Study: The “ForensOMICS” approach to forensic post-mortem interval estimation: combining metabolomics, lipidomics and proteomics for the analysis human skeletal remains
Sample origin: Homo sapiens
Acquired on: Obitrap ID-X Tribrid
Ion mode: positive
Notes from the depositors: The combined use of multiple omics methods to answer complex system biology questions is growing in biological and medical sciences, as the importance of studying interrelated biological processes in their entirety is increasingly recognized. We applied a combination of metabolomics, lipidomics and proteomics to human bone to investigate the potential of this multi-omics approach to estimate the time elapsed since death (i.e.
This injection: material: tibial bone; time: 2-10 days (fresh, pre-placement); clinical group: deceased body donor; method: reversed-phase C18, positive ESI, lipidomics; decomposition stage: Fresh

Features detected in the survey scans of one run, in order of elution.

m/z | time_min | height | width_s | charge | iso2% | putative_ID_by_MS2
476.308 | 1.64 | 6.5e6 | 5 | 1 | - |
520.335 | 1.64 | 6.4e6 | 4 | 1 | - |
432.282 | 1.64 | 5.9e6 | 4 | 1 | - |
388.256 | 1.65 | 4.4e6 | 5 | 1 | - |
530.349 | 2.34 | 2.0e7 | 4 | 1 | 6 |
496.342 | 2.42 | 7.4e7 | 6 | 1 | - |
522.357 | 2.43 | 2.3e7 | 5 | 1 | 4 | LPC 18:1, C26H52NO7P [M+H]+
777.546 | 2.44 | 4.7e6 | 5 | 2 | - |
733.520 | 2.47 | 7.2e6 | 7 | 2 | - |
755.533 | 2.47 | 5.8e6 | 7 | 2 | - |
711.507 | 2.51 | 7.4e6 | 8 | 2 | - |
689.494 | 2.53 | 8.5e6 | 7 | 2 | - |
667.481 | 2.57 | 1.0e7 | 6 | 2 | - |
645.468 | 2.57 | 9.7e6 | 8 | 2 | - |
482.362 | 2.60 | 5.6e6 | 6 | 1 | 4 | C24H53NO6P+
623.956 | 2.61 | 6.4e6 | 8 | 2 | - |
601.442 | 2.64 | 9.6e6 | 7 | 2 | - |
623.454 | 2.64 | 9.4e6 | 8 | - | - |
508.378 | 2.64 | 5.2e6 | 6 | 1 | 4 |
579.428 | 2.67 | 7.8e6 | 7 | 2 | - |
360.313 | 2.68 | 2.0e7 | 6 | 1 | 3 |
557.415 | 2.73 | 6.6e6 | 8 | 2 | - |
535.402 | 2.76 | 5.6e6 | 6 | 2 | - |
524.373 | 2.77 | 6.7e7 | 5 | 1 | 6 | LPC 18:0, C26H54NO7P [M+H]+
835.588 | 2.77 | 7.7e6 | 6 | 2 | - |
857.601 | 2.77 | 5.9e6 | 5 | 2 | - |
1008.743 | 2.77 | 5.1e6 | 3 | 1 | 21 |
513.389 | 2.77 | 5.1e6 | 6 | 2 | - |
1052.769 | 2.77 | 4.2e6 | 3 | 1 | 25 |
813.575 | 2.82 | 7.5e6 | 8 | 2 | - |
791.562 | 2.85 | 7.8e6 | 9 | 2 | - |
769.549 | 2.91 | 1.1e7 | 7 | 2 | - |
747.536 | 2.92 | 1.7e7 | 7 | 2 | - |
725.523 | 2.97 | 1.8e7 | 5 | 2 | - |
703.510 | 2.98 | 2.2e7 | 5 | 2 | - |
681.496 | 3.02 | 1.9e7 | 7 | 2 | - |
659.483 | 3.06 | 1.9e7 | 8 | 2 | - |
637.470 | 3.12 | 2.0e7 | 8 | 2 | - |
615.457 | 3.13 | 1.8e7 | 7 | 1 | 2 |
615.958 | 3.15 | 1.1e7 | 8 | - | - |
